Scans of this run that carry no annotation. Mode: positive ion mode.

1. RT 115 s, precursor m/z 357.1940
- 357.194 999
- 355.223 60
- 355.180 206
- 341.162 44
- 339.175 44
- 261.002 42
- 240.891 48
- 195.065 57
- 173.071 58
- 171.095 43
- 171.056 45
- 161.076 49
- 159.092 47
- 151.048 44
- 145.076 62
- 137.030 52
- 135.089 53
- 123.051 42
- 121.070 52
- 119.059 65
- 105.041 86
- 93.038 62

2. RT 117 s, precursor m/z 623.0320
- 623.031 999
- 559.018 39
- 558.015 269
- 541.006 97
- 540.004 874
- 478.984 42
- 477.986 342
- 475.990 185
- 457.981 51
- 455.983 168
- 415.965 120
- 413.971 135
- 393.963 196
- 353.946 45
- 351.951 68
- 331.944 95
- 290.914 40
- 289.931 53
- 269.922 45

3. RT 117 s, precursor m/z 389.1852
- 389.184 999
- 387.204 188
- 387.165 284
- 373.187 72
- 371.174 150
- 359.180 90
- 357.167 92
- 355.177 75
- 343.134 72
- 341.167 59
- 329.162 58
- 327.170 61
- 327.142 60
- 325.129 58
- 313.126 57
- 301.123 77
- 257.135 71
- 225.059 61
- 215.049 207
- 201.034 68
- 187.050 112
- 145.074 77

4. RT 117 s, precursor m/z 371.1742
- 371.176 999
- 369.158 226
- 355.178 91
- 353.171 66
- 352.950 91
- 331.943 96
- 329.127 110
- 327.150 93
- 323.143 70
- 313.132 93
- 288.971 72
- 267.963 67
- 247.917 69
- 206.911 104
- 187.049 75
- 149.074 75
- 147.054 74
- 145.075 72
- 133.078 93
- 105.038 78
- 93.038 65
- 79.018 72

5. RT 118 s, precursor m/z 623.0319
- 623.032 999
- 558.015 237
- 541.006 96
- 540.004 799
- 478.984 40
- 477.985 280
- 475.990 191
- 457.979 50
- 455.983 149
- 415.966 114
- 413.969 102
- 395.959 33
- 393.963 186
- 373.959 36
- 353.947 41
- 351.951 75
- 331.944 88
- 289.930 59
- 269.922 35

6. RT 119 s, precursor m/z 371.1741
- 371.174 999
- 369.155 371
- 355.944 151
- 353.166 74
- 329.137 65
- 313.931 104
- 313.131 218
- 307.982 69
- 297.971 77
- 288.974 74
- 247.918 233
- 229.906 157
- 149.072 82
- 145.074 99
- 138.965 71
- 123.052 71
- 113.066 74
- 93.036 79

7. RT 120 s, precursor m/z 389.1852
- 389.188 999
- 387.203 124
- 387.169 211
- 373.189 46
- 372.181 33
- 371.174 146
- 359.166 27
- 357.155 38
- 355.187 35
- 343.146 39
- 331.145 63
- 329.156 43
- 317.126 44
- 301.133 28
- 205.060 40
- 204.057 32
- 187.054 39
- 185.080 27
- 149.072 35
- 134.006 37
- 131.059 26
- 109.033 28

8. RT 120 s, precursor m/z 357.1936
- 357.194 999
- 355.181 225
- 355.139 59
- 315.177 53
- 313.133 69
- 299.187 61
- 272.892 72
- 192.074 54
- 179.082 55
- 177.069 76
- 175.053 55
- 171.093 72
- 169.079 102
- 163.090 59
- 161.077 82
- 159.057 60
- 158.046 74
- 155.059 58
- 143.060 93
- 131.057 56
- 130.973 60
- 119.058 83

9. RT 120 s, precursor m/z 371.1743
- 371.174 999
- 369.158 358
- 355.948 103
- 313.127 127
- 311.935 94
- 308.973 85
- 288.969 94
- 271.916 91
- 243.919 87
- 229.904 95
- 155.067 120
- 149.072 125
- 147.092 96
- 147.053 159
- 145.073 115
- 131.057 91
- 121.071 121
- 93.037 85

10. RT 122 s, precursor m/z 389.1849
- 389.185 999
- 387.205 111
- 387.170 108
- 373.186 41
- 372.181 32
- 371.174 81
- 369.161 22
- 347.169 22
- 345.193 22
- 344.181 22
- 343.176 27
- 343.138 28
- 341.170 24
- 331.142 22
- 327.144 23
- 313.123 32
- 311.155 26
- 308.985 26
- 291.112 31
- 215.052 38
- 151.049 24
- 119.055 22

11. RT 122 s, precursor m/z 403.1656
- 403.164 492
- 401.188 999
- 401.148 198
- 387.202 258
- 373.187 369
- 373.152 233
- 371.175 746
- 371.136 377
- 370.159 237
- 369.160 730
- 359.174 304
- 357.158 487
- 355.189 200
- 355.143 368
- 353.166 226
- 345.157 431
- 343.138 187
- 331.139 229
- 326.139 321
- 315.104 222
- 287.114 213
- 273.098 192

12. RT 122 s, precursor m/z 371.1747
- 371.174 999
- 369.193 110
- 369.156 313
- 355.944 187
- 355.178 94
- 353.953 89
- 353.158 73
- 315.140 76
- 313.929 87
- 313.130 72
- 297.979 107
- 285.939 73
- 259.117 71
- 247.916 98
- 163.089 94
- 161.110 73
- 159.089 90
- 133.071 74

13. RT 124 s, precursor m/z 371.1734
- 371.174 999
- 369.160 270
- 355.954 87
- 355.176 70
- 353.949 82
- 353.168 71
- 333.942 62
- 331.947 88
- 315.182 66
- 276.969 63
- 270.955 66
- 251.039 59
- 247.919 105
- 175.095 71
- 133.071 60
- 123.054 103
- 119.056 69
- 93.038 93

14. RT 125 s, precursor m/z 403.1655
- 401.187 999
- 387.205 194
- 385.188 224
- 373.191 505
- 371.172 607
- 371.136 322
- 370.163 159
- 369.157 606
- 359.173 199
- 357.156 499
- 355.176 175
- 355.146 137
- 353.164 334
- 345.159 262
- 339.146 223
- 329.122 293
- 326.136 165
- 317.127 137
- 261.131 151
- 215.049 201
- 151.049 131
- 133.000 147

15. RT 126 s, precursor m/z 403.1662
- 403.168 619
- 401.186 892
- 387.205 230
- 387.172 146
- 373.189 349
- 371.173 663
- 371.134 225
- 369.156 481
- 359.169 187
- 357.157 999
- 355.178 164
- 355.143 159
- 353.162 290
- 345.159 206
- 339.152 159
- 329.123 181
- 326.137 226
- 287.117 333
- 273.096 272
- 219.083 197
- 215.048 237
- 157.079 173

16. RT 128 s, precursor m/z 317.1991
- 185.111 346
- 175.089 482
- 173.110 402
- 171.093 370
- 161.110 313
- 161.072 999
- 159.093 545
- 157.077 398
- 149.070 670
- 147.055 404
- 145.075 622
- 143.059 389
- 135.054 510
- 133.075 739
- 131.059 585
- 129.043 293
- 121.073 453
- 119.057 865
- 107.055 540
- 105.040 759
- 93.038 323
- 91.021 307

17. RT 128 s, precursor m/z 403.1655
- 401.185 609
- 387.205 398
- 386.170 160
- 385.188 185
- 373.193 256
- 372.173 209
- 371.173 903
- 370.166 183
- 369.155 280
- 358.161 307
- 357.157 999
- 355.171 159
- 355.140 195
- 353.162 156
- 341.158 255
- 339.144 442
- 329.127 258
- 287.115 330
- 275.110 160
- 273.096 412
- 239.161 157
- 215.049 662

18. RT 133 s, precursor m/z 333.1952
- 189.106 374
- 173.074 422
- 171.094 383
- 165.068 389
- 163.088 847
- 162.079 376
- 161.074 769
- 159.093 440
- 159.056 499
- 157.077 509
- 149.072 999
- 147.055 900
- 145.076 770
- 143.058 373
- 137.069 364
- 135.054 619
- 133.074 475
- 121.072 465
- 119.057 877
- 109.034 462
- 107.056 594
- 105.039 708

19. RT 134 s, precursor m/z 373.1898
- 373.190 999
- 371.175 518
- 358.194 64
- 357.191 60
- 356.177 90
- 345.192 71
- 341.164 115
- 301.131 66
- 297.977 93
- 289.928 68
- 279.965 60
- 259.117 95
- 257.096 69
- 247.918 157
- 233.101 59
- 207.099 62
- 189.066 123
- 149.037 70
- 135.053 129
- 133.074 82
- 105.040 57
- 81.035 60

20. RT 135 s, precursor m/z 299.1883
- 263.164 247
- 209.114 293
- 197.112 436
- 183.094 345
- 175.089 412
- 173.111 419
- 173.075 798
- 169.081 239
- 165.066 280
- 161.072 999
- 159.093 404
- 157.078 525
- 155.062 302
- 149.070 487
- 145.075 576
- 143.059 333
- 133.075 264
- 131.058 240
- 119.058 359
- 105.039 385
- 95.017 353
- 93.038 257

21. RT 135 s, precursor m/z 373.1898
- 373.189 999
- 371.174 566
- 371.139 54
- 357.196 147
- 356.183 74
- 355.172 49
- 354.164 65
- 353.160 82
- 341.166 117
- 339.182 53
- 331.941 82
- 329.157 50
- 327.147 74
- 311.947 53
- 297.982 85
- 273.092 49
- 271.927 63
- 247.918 84
- 203.086 50
- 159.057 50
- 119.056 50
- 105.041 125

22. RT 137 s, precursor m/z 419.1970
- 419.196 999
- 417.218 298
- 417.178 274
- 401.190 103
- 389.188 174
- 387.204 149
- 387.167 386
- 385.152 245
- 375.172 148
- 373.157 167
- 371.174 110
- 371.141 125
- 361.156 188
- 345.161 102
- 343.176 106
- 343.146 96
- 317.161 105
- 287.115 108
- 273.094 121
- 257.086 96
- 245.062 124
- 233.062 96

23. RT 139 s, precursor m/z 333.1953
- 209.111 507
- 197.112 510
- 183.095 643
- 175.090 676
- 173.073 610
- 171.093 602
- 163.089 504
- 161.073 982
- 159.091 600
- 157.076 679
- 149.071 521
- 147.056 460
- 145.076 890
- 143.060 507
- 135.053 876
- 133.074 921
- 131.057 668
- 121.073 460
- 121.036 652
- 119.057 999
- 107.056 535
- 105.039 916

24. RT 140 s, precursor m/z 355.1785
- 355.177 999
- 353.158 52
- 339.149 50
- 321.156 43
- 232.945 50
- 215.122 44
- 215.021 46
- 175.093 61
- 171.092 41
- 165.065 49
- 161.070 46
- 151.049 73
- 149.073 46
- 131.057 38
- 123.053 36
- 119.057 57
- 109.071 53
- 109.035 59
- 105.039 59
- 95.019 50
- 93.039 99
- 71.014 36

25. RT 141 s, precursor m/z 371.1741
- 371.175 999
- 369.158 314
- 357.191 84
- 355.942 122
- 353.163 88
- 339.149 99
- 329.133 75
- 327.180 73
- 313.130 128
- 257.099 173
- 247.919 151
- 229.907 90
- 175.045 83
- 173.033 201
- 171.096 81
- 159.055 83
- 151.051 115
- 147.056 93
- 119.057 85
- 109.071 79
- 107.056 105
- 95.054 87

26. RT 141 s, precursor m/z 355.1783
- 355.178 999
- 341.164 79
- 271.815 63
- 237.060 60
- 229.133 70
- 225.066 57
- 203.084 71
- 201.106 79
- 199.131 58
- 199.093 64
- 185.061 66
- 177.069 55
- 171.095 133
- 145.076 104
- 139.045 70
- 137.071 79
- 123.051 57
- 121.072 91
- 119.057 66
- 111.050 54
- 105.037 74
- 85.033 57

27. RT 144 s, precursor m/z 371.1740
- 371.174 897
- 369.161 221
- 355.177 80
- 354.178 98
- 353.159 92
- 339.144 169
- 325.161 145
- 313.129 80
- 309.171 168
- 279.959 75
- 271.116 216
- 258.100 100
- 257.098 999
- 247.916 85
- 229.104 84
- 201.070 101
- 189.068 234
- 187.048 109
- 185.108 77
- 174.039 67
- 173.035 937
- 145.077 93

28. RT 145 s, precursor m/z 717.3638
- 717.364 79
- 715.383 36
- 648.324 34
- 647.326 71
- 403.202 42
- 373.188 164
- 372.176 171
- 371.173 999
- 370.165 652
- 369.158 518
- 355.175 70
- 355.148 35
- 354.169 140
- 353.162 192
- 341.165 34
- 339.146 124
- 300.121 64
- 271.115 64
- 270.108 34
- 257.099 161
- 189.068 83
- 173.034 91

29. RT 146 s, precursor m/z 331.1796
- 177.069 999
- 175.089 291
- 173.110 313
- 165.067 309
- 161.072 667
- 159.093 321
- 159.057 294
- 157.077 344
- 149.071 483
- 147.056 354
- 145.075 376
- 143.060 397
- 135.054 527
- 133.074 521
- 131.058 378
- 123.053 292
- 121.073 315
- 121.037 365
- 119.056 556
- 109.035 357
- 105.039 431
- 93.038 314

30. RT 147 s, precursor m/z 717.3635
- 717.361 131
- 647.320 85
- 403.201 71
- 387.168 69
- 385.188 116
- 385.156 95
- 373.190 256
- 372.177 182
- 371.173 999
- 370.165 639
- 369.158 767
- 357.198 68
- 357.158 55
- 355.177 86
- 354.169 126
- 353.163 181
- 339.146 94
- 325.128 136
- 271.117 48
- 257.101 124
- 189.068 84
- 173.036 68

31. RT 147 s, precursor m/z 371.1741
- 371.175 517
- 369.159 140
- 355.945 47
- 354.171 62
- 353.163 77
- 340.159 54
- 339.146 204
- 326.133 165
- 325.129 999
- 309.170 34
- 297.982 39
- 271.113 71
- 257.097 122
- 247.918 42
- 201.067 32
- 173.035 218
- 167.049 51
- 145.041 39
- 133.076 39
- 124.056 36
- 119.056 32
- 118.954 37

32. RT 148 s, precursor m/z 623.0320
- 623.032 999
- 558.016 240
- 541.007 94
- 540.004 734
- 477.984 269
- 475.990 133
- 457.977 43
- 455.983 137
- 415.965 93
- 413.971 96
- 393.964 149
- 351.951 56
- 331.943 78
- 289.931 38

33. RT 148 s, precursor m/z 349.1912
- 211.128 441
- 209.113 559
- 199.093 370
- 195.097 528
- 185.111 378
- 183.095 589
- 181.079 402
- 177.070 371
- 173.074 582
- 171.094 677
- 169.077 365
- 161.072 383
- 159.093 411
- 157.077 999
- 149.035 433
- 145.076 811
- 143.060 499
- 135.053 502
- 131.058 577
- 119.057 599
- 107.055 371
- 105.039 663

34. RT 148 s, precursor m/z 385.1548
- 385.150 269
- 383.176 75
- 370.168 72
- 369.160 114
- 367.145 167
- 353.126 258
- 341.123 70
- 339.146 121
- 327.147 114
- 326.129 151
- 325.131 999
- 257.061 70
- 245.057 65
- 203.086 397
- 203.050 105
- 189.071 79
- 188.026 387
- 187.016 67
- 161.075 71
- 147.057 64
- 107.054 115
- 105.038 74

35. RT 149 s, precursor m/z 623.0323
- 623.032 999
- 558.015 275
- 541.008 93
- 540.004 805
- 478.985 41
- 477.985 315
- 475.990 198
- 457.977 50
- 455.983 150
- 415.966 121
- 413.971 136
- 395.959 37
- 393.962 181
- 373.956 38
- 353.946 42
- 351.951 80
- 331.942 93
- 289.931 65

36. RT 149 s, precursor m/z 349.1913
- 211.129 403
- 209.113 563
- 199.090 402
- 197.111 410
- 195.096 544
- 183.096 639
- 173.074 637
- 171.094 813
- 169.078 488
- 159.093 447
- 157.077 999
- 155.061 427
- 149.034 367
- 145.075 833
- 143.059 789
- 142.052 415
- 133.074 568
- 131.058 523
- 121.036 381
- 119.057 593
- 105.039 660
- 93.037 387

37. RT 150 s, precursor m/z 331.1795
- 205.103 466
- 177.070 569
- 175.090 511
- 173.073 606
- 171.094 462
- 165.067 546
- 161.072 610
- 159.094 787
- 157.076 807
- 149.071 960
- 147.054 558
- 145.075 797
- 143.060 631
- 135.053 842
- 133.074 586
- 131.059 999
- 123.052 452
- 121.073 500
- 119.057 870
- 107.054 728
- 105.039 740
- 93.039 666

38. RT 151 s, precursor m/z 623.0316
- 623.031 999
- 558.015 264
- 541.005 85
- 540.003 861
- 478.986 43
- 477.985 315
- 475.990 196
- 457.979 54
- 455.982 160
- 415.965 126
- 413.970 120
- 393.963 182
- 373.956 40
- 353.946 36
- 351.950 63
- 331.943 97
- 291.925 36
- 289.930 65
- 269.922 36

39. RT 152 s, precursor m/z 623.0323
- 623.031 999
- 558.015 262
- 541.005 115
- 540.004 905
- 478.983 38
- 477.986 331
- 475.989 175
- 457.978 63
- 455.982 180
- 415.966 123
- 413.970 133
- 393.964 204
- 373.956 38
- 353.947 39
- 351.950 68
- 333.939 40
- 331.943 110
- 329.946 46
- 290.915 39
- 289.930 61
- 269.922 45

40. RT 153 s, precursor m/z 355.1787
- 355.179 999
- 339.181 115
- 337.163 137
- 299.187 120
- 181.062 160
- 175.089 142
- 161.074 142
- 159.055 138
- 149.071 170
- 147.091 142
- 145.075 152
- 139.085 122
- 135.091 176
- 135.053 125
- 131.059 181
- 123.053 147
- 119.059 165
- 117.044 137
- 109.032 132
- 107.056 165
- 105.040 188
- 95.018 128

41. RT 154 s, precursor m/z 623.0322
- 623.033 999
- 558.015 270
- 541.006 93
- 540.004 870
- 478.981 35
- 477.985 309
- 475.989 205
- 457.979 55
- 455.982 195
- 415.966 115
- 413.971 125
- 393.964 177
- 353.945 54
- 351.951 74
- 333.939 36
- 331.942 96
- 291.925 35
- 289.930 52
- 269.922 36
- 125.964 36

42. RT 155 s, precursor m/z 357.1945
- 357.195 999
- 355.218 50
- 355.178 187
- 355.145 57
- 283.108 38
- 283.077 55
- 222.122 44
- 197.110 61
- 177.070 39
- 175.092 50
- 149.105 43
- 143.062 64
- 139.046 44
- 133.079 40
- 131.057 39
- 121.071 91
- 119.057 65
- 109.073 43
- 109.036 65
- 107.056 78
- 95.053 49
- 93.035 47

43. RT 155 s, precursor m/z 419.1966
- 419.199 999
- 417.217 248
- 417.184 362
- 405.216 145
- 403.200 141
- 389.183 122
- 387.208 220
- 387.171 470
- 385.191 186
- 385.151 114
- 377.180 110
- 375.172 110
- 371.173 340
- 363.208 327
- 359.169 124
- 355.143 123
- 343.177 123
- 341.121 112
- 331.141 121
- 203.052 138
- 173.076 112
- 107.055 121

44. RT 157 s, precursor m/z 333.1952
- 177.069 394
- 175.089 429
- 173.074 406
- 165.068 616
- 161.072 710
- 159.092 648
- 157.077 447
- 149.071 691
- 147.055 498
- 145.075 643
- 143.061 625
- 135.055 493
- 133.073 902
- 123.052 445
- 121.073 542
- 119.057 999
- 117.041 439
- 109.035 432
- 107.055 499
- 105.040 836
- 95.053 563
- 91.022 407

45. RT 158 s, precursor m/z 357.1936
- 357.192 999
- 355.179 481
- 341.162 53
- 337.167 86
- 331.185 53
- 257.148 52
- 215.123 84
- 170.085 62
- 157.075 62
- 150.981 64
- 149.070 73
- 133.073 80
- 119.057 113
- 107.056 59
- 95.053 100
- 93.039 85

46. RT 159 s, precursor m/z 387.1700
- 387.170 999
- 385.191 513
- 385.158 191
- 371.173 184
- 369.158 417
- 357.156 183
- 355.174 153
- 355.141 154
- 353.159 184
- 343.174 190
- 341.165 220
- 327.142 198
- 325.130 221
- 287.117 121
- 231.117 113
- 203.080 120
- 203.050 118
- 188.022 188
- 163.053 101
- 149.073 97
- 109.036 103
- 105.041 133

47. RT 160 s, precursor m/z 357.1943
- 357.194 999
- 355.178 284
- 311.035 42
- 301.128 45
- 294.892 56
- 269.032 68
- 209.111 44
- 187.085 46
- 182.095 52
- 169.076 65
- 164.089 55
- 163.048 47
- 161.076 88
- 149.069 43
- 145.077 68
- 143.066 59
- 137.069 70
- 121.037 42
- 117.042 42
- 105.040 95
- 91.024 54
- 81.034 83

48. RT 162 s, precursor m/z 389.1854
- 389.186 999
- 387.206 607
- 387.170 832
- 371.175 193
- 369.197 119
- 369.157 120
- 359.183 96
- 357.160 281
- 355.182 149
- 343.176 119
- 331.137 166
- 328.184 139
- 327.183 672
- 315.153 102
- 313.131 98
- 287.116 94
- 275.077 98
- 233.059 104
- 231.119 236
- 205.062 135
- 189.068 148
- 163.053 142

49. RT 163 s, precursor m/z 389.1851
- 389.187 999
- 387.201 306
- 387.171 634
- 373.189 149
- 371.172 195
- 369.194 113
- 369.157 131
- 357.194 84
- 357.160 99
- 345.154 65
- 343.177 107
- 341.162 148
- 331.138 64
- 327.178 82
- 287.111 77
- 273.094 69
- 215.049 96
- 189.063 66
- 165.000 107
- 163.054 73
- 143.060 74
- 119.055 66

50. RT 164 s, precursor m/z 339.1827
- 339.183 999
- 201.108 83
- 196.102 75
- 185.109 78
- 181.077 97
- 161.074 108
- 159.094 136
- 157.080 127
- 151.050 75
- 147.091 165
- 147.055 89
- 145.075 86
- 143.062 176
- 136.998 81
- 133.073 353
- 131.059 105
- 121.073 75
- 119.056 247
- 109.035 87
- 105.040 130
- 95.017 114
- 81.037 97

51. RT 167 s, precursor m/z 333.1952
- 177.068 424
- 175.089 474
- 169.077 407
- 165.067 715
- 161.073 666
- 159.094 465
- 157.077 753
- 155.062 431
- 149.070 666
- 147.055 699
- 145.074 643
- 143.060 718
- 135.054 972
- 133.076 828
- 131.058 691
- 123.052 535
- 123.016 451
- 121.073 401
- 119.057 833
- 107.055 999
- 105.039 763
- 93.038 474

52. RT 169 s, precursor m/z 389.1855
- 389.185 999
- 387.203 59
- 387.171 97
- 373.189 18
- 372.177 25
- 371.175 105
- 369.154 17
- 359.167 29
- 358.163 57
- 357.157 475
- 355.178 62
- 355.142 25
- 343.183 17
- 341.162 18
- 339.145 66
- 247.113 26
- 216.050 26
- 215.049 144
- 203.046 19
- 189.069 18
- 159.093 20
- 119.058 25

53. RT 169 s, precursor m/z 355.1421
- 355.142 999
- 353.159 66
- 339.178 49
- 339.155 50
- 337.166 57
- 177.067 55
- 175.089 54
- 173.113 59
- 173.076 82
- 171.095 52
- 162.076 48
- 151.048 47
- 145.075 54
- 143.057 68
- 125.069 60
- 121.072 83
- 121.036 47
- 119.058 72
- 111.053 47
- 107.054 59
- 93.035 47
- 91.023 49

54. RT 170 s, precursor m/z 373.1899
- 373.189 999
- 371.174 333
- 357.192 31
- 355.179 118
- 345.191 29
- 341.162 104
- 339.146 29
- 328.149 140
- 327.146 640
- 315.138 38
- 314.133 85
- 313.129 508
- 285.133 30
- 257.099 93
- 247.917 26
- 188.022 31
- 183.095 37
- 163.050 59
- 159.055 27
- 150.040 36
- 149.071 32
- 105.039 52

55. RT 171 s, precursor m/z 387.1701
- 387.168 245
- 385.190 698
- 371.175 48
- 369.191 72
- 369.159 43
- 368.179 43
- 367.178 73
- 357.155 101
- 356.145 46
- 355.141 279
- 353.162 55
- 327.148 41
- 313.129 40
- 287.115 79
- 247.115 53
- 229.069 40
- 216.053 85
- 215.049 999
- 203.047 64
- 159.091 42
- 109.035 39
- 97.032 50

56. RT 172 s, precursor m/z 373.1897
- 373.191 999
- 371.174 446
- 356.182 33
- 355.177 185
- 353.952 44
- 345.193 44
- 341.165 63
- 339.146 46
- 328.148 91
- 327.146 299
- 314.130 50
- 313.934 42
- 313.127 234
- 257.102 71
- 247.916 43
- 213.108 31
- 203.051 36
- 201.070 33
- 191.087 32
- 163.048 30
- 121.073 32
- 119.056 34

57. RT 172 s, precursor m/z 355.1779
- 355.178 999
- 353.165 145
- 339.182 125
- 314.200 81
- 195.100 78
- 191.090 75
- 189.103 68
- 179.066 92
- 173.111 108
- 171.092 78
- 161.072 67
- 157.074 80
- 149.070 88
- 143.059 80
- 135.057 84
- 129.041 150
- 121.071 69
- 109.073 71
- 108.025 81
- 107.054 78
- 95.051 87
- 93.038 74

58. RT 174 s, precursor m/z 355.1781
- 355.178 999
- 339.182 88
- 203.122 44
- 183.090 55
- 175.089 65
- 173.070 84
- 171.093 46
- 161.072 51
- 159.094 75
- 151.050 60
- 147.090 48
- 145.081 76
- 143.060 53
- 135.053 76
- 131.058 81
- 119.061 44
- 109.070 47
- 106.045 47
- 105.039 119
- 95.015 70
- 93.035 48
- 81.037 47

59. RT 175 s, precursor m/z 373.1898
- 373.189 999
- 371.174 968
- 356.183 126
- 355.178 360
- 354.168 67
- 353.161 66
- 345.193 80
- 341.162 87
- 339.143 292
- 327.181 120
- 327.149 99
- 325.130 130
- 313.129 259
- 273.094 124
- 201.069 196
- 189.070 87
- 177.068 96
- 161.072 98
- 161.035 67
- 135.014 179
- 121.072 71
- 105.038 72

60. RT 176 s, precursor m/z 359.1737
- 359.174 999
- 357.194 301
- 357.158 65
- 343.179 35
- 341.168 48
- 329.196 67
- 189.073 47
- 185.109 34
- 185.075 37
- 175.089 39
- 161.073 34
- 159.092 38
- 149.072 39
- 147.061 34
- 145.075 82
- 135.053 39
- 133.071 41
- 133.037 43
- 121.074 39
- 121.037 52
- 117.042 40
- 105.041 36

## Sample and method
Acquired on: maXis
Sample: method: C18 reverse phase, ESI positive, maXis; run type: standard; extract: dichloromethane-methanol (1:1)
Study: Sarcophyton coral samples from Palau
Tags: coral
